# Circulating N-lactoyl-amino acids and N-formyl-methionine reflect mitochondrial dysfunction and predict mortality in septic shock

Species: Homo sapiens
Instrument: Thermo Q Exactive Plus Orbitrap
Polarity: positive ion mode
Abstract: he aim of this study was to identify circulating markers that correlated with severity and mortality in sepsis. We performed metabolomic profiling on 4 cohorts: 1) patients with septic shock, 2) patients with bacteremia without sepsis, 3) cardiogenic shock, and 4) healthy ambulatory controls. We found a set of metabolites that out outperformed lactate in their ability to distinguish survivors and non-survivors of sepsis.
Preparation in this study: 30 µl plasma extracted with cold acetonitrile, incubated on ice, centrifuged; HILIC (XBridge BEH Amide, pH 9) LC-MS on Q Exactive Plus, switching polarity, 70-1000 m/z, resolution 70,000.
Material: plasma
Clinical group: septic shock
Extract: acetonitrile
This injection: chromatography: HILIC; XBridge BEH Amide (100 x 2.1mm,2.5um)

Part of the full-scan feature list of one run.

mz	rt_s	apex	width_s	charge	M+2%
262.081	422	3.2e4	24	-	-
315.186	423	8.3e5	6	1	-
291.155	423	2.6e5	6	-	-
125.071	423	1.7e5	78	-	-
188.176	423	1.5e5	66	-	-
185.032	423	1.3e5	36	-	-
211.069	423	1.1e5	21	-	-
297.175	423	1.1e5	6	-	-
314.182	423	5.7e4	6	-	-
501.199	423	5.3e4	36	-	-
199.069	423	5.2e4	27	-	-
119.082	423	5.2e4	65	-	-
446.135	423	4.9e4	62	-	-
155.043	423	4.8e4	42	-	-
263.038	423	4.5e4	38	-	-
339.079	423	3.6e4	8	-	-
227.043	423	3.4e4	6	-	-
304.162	427	7.5e4	10	-	-
263.013	428	4.7e5	27	1	8
278.987	428	3.9e5	18	-	-
284.995	428	1.3e5	52	-	-
306.977	428	5.7e4	51	-	-
386.124	428	5.4e4	67	-	-
103.050	428	5.2e4	37	-	-
504.180	428	4.8e4	5	-	-
280.984	428	4.6e4	17	-	-
154.061	428	4.6e4	40	-	-
233.150	429	7.3e5	6	1	-
74.097	429	6.3e5	44	-	-
144.102	429	8.9e4	9	-	-
724.722	430	5.3e5	11	2	-
204.134	430	3.9e5	10	1	-
225.123	430	3.8e5	8	1	5
120.066	430	1.6e5	18	-	-
166.086	430	8.7e4	37	-	-
182.081	430	8.6e4	35	-	-
290.146	430	5.7e4	8	-	-
266.161	430	5.2e4	9	-	-
226.116	432	2.2e5	13	1	-
242.090	432	1.4e5	14	-	-
133.061	432	1.2e5	22	-	-
193.010	432	5.5e4	13	-	-
93.065	433	2.1e5	40	-	-
109.060	433	1.7e5	17	-	-
196.010	433	1.4e5	13	-	-
106.050	433	7.1e4	17	-	-
254.975	433	5.3e4	58	-	-
120.081	433	4.8e4	39	-	-
76.039	433	4.4e4	17	-	-
188.067	433	3.2e4	108	-	-
114.091	434	5.0e5	69	-	-
90.055	434	1.2e5	48	-	-
281.048	434	8.8e4	64	-	-
132.102	434	8.7e4	58	-	-
87.046	434	4.7e4	100	-	-
78.046	434	3.9e4	19	-	-
417.186	434	3.7e4	5	-	-
247.165	434	3.2e4	6	-	-
169.058	436	2.3e5	42	-	-
85.040	436	1.7e5	104	-	-
178.059	436	1.6e5	49	-	-
251.160	436	1.5e5	8	-	-
239.001	436	1.0e5	61	-	-
257.180	436	6.6e4	8	-	-
276.156	436	6.2e4	9	-	-
265.176	436	6.1e4	6	-	-
194.033	436	4.6e4	43	-	-
297.022	436	4.4e4	59	-	-
319.173	436	3.7e4	6	-	-
271.196	436	3.2e4	5	-	-
142.939	437	5.8e4	71	-	-
233.125	437	3.8e4	6	-	-
184.073	438	2.7e5	18	1	-
290.171	438	4.6e4	6	-	-
258.663	439	4.2e4	8	-	-
232.141	441	4.8e4	9	-	-
304.187	441	4.3e4	5	-	-
289.133	441	3.5e4	12	-	-
304.162	442	2.4e5	8	-	-
288.167	443	1.7e5	8	-	-
279.155	445	6.3e4	12	-	-
272.172	445	4.6e4	9	-	-
263.160	446	3.2e5	12	1	-
315.070	446	8.6e4	33	-	-
250.892	446	8.1e4	57	-	-
375.098	446	7.7e4	63	-	-
102.128	446	3.3e4	263	-	-
262.140	447	3.6e4	10	-	-
144.928	450	6.1e5	27	-	-
250.949	451	5.2e4	53	-	-
188.116	452	6.3e4	7	-	-
375.224	452	3.6e4	7	-	-
172.108	454	5.5e4	10	-	-
70.065	454	4.2e4	14	-	-
204.148	455	2.3e5	10	-	-
164.921	455	8.5e4	70	-	-
184.920	455	8.3e4	60	-	-
158.129	455	7.7e4	12	-	-
244.166	455	6.9e4	10	-	-
259.140	455	3.6e4	13	-	-
154.061	455	3.5e4	9	-	-
234.918	456	1.6e5	68	-	-
186.995	456	3.6e4	58	-	-
180.894	456	3.2e4	63	-	-
168.946	458	1.9e5	68	-	-
160.901	458	9.0e4	56	-	-
689.211	458	4.3e4	7	-	-
400.149	458	3.2e4	18	-	-
269.147	458	3.1e4	7	-	-
247.165	459	7.9e5	9	1	-
144.928	462	6.3e5	25	-	-
399.145	462	1.7e5	24	-	-
274.910	462	5.2e4	58	-	-
226.905	462	3.8e4	47	-	-
202.886	463	3.8e4	44	-	-
313.120	467	5.1e4	7	-	-
188.139	469	2.8e5	11	1	-
228.146	469	6.7e4	13	-	-
226.988	469	5.0e4	61	-	-
279.686	469	3.8e4	16	2	-
174.124	471	1.7e5	16	-	-
361.020	471	8.9e4	56	-	-
180.904	475	9.3e4	43	-	-
306.659	475	5.1e4	7	-	-
221.150	475	4.1e4	9	-	-
239.139	475	3.5e4	12	-	-
204.134	477	1.9e5	9	1	-
74.097	479	6.4e5	26	-	-
144.928	479	5.5e5	10	-	-
164.930	479	3.0e5	45	-	-
186.912	479	8.5e4	47	-	-
78.956	479	7.8e4	252	-	-
146.926	479	4.8e4	56	-	-
88.076	480	5.0e5	71	-	-
75.055	480	4.8e5	72	1	-
389.973	480	1.6e5	74	-	-
487.950	480	3.9e4	30	-	-
218.150	480	3.3e4	21	-	-
178.123	480	3.1e4	248	-	-
117.074	482	3.1e5	6	-	-
223.144	482	3.5e4	11	-	-
325.047	482	3.4e4	6	-	-
205.155	484	6.0e5	16	1	-
219.083	484	4.1e5	9	1	-
217.053	484	9.2e4	10	-	-
235.057	484	8.2e4	12	-	-
520.121	484	5.5e4	8	-	-
241.064	484	5.5e4	8	-	-
259.064	484	5.1e4	14	-	-
179.090	484	4.9e4	15	-	-
283.025	484	4.6e4	9	-	-
542.102	484	4.0e4	8	-	-
74.023	484	3.9e4	6	-	-
259.075	484	3.9e4	9	-	-
133.092	484	3.7e4	10	-	-
197.101	485	8.4e5	15	1	2
158.092	485	4.3e5	19	-	-
177.061	485	2.7e5	29	-	-
213.075	485	1.5e5	16	-	-
349.230	485	9.4e4	12	-	-
157.108	485	8.4e4	18	-	-
114.103	485	5.0e4	19	-	-
116.066	485	4.2e4	10	-	-
193.035	485	4.0e4	24	-	-
246.181	486	5.3e5	7	1	-
70.065	486	4.1e5	9	-	-
112.087	486	1.2e5	17	-	-
145.108	486	6.7e4	9	-	-
253.096	486	6.1e4	18	-	-
73.063	486	4.6e4	15	-	-
275.038	486	4.3e4	28	-	-
225.207	486	3.9e4	89	-	-
87.079	486	3.8e4	14	-	-
127.098	487	5.2e5	11	-	-
131.090	487	3.2e5	5	-	-
173.103	487	3.3e4	15	-	-
175.197	489	1.3e5	6	-	-
175.134	489	8.4e4	16	-	-
159.096	489	4.0e4	21	-	-
175.113	490	4.3e5	18	-	-
147.108	490	8.2e4	20	-	-
152.070	490	5.6e4	6	-	-
133.093	490	5.3e4	13	-	-
116.067	490	5.1e4	11	-	-
252.134	490	4.0e4	10	-	-
221.066	490	3.5e4	7	-	-
191.139	491	4.8e5	14	1	-
118.123	491	3.3e5	96	1	-
183.110	491	3.3e5	9	1	-
207.051	491	2.0e5	12	-	-
162.125	491	1.6e5	10	-	-
289.053	491	1.2e5	18	-	-
514.096	491	1.1e5	29	1	-
97.076	491	1.0e5	53	-	-
345.148	491	9.9e4	16	-	-
175.104	491	8.2e4	16	-	-
190.157	491	7.9e4	9	-	-
177.119	491	7.3e4	18	-	-
337.182	491	7.1e4	9	-	-
98.060	491	6.6e4	48	-	-
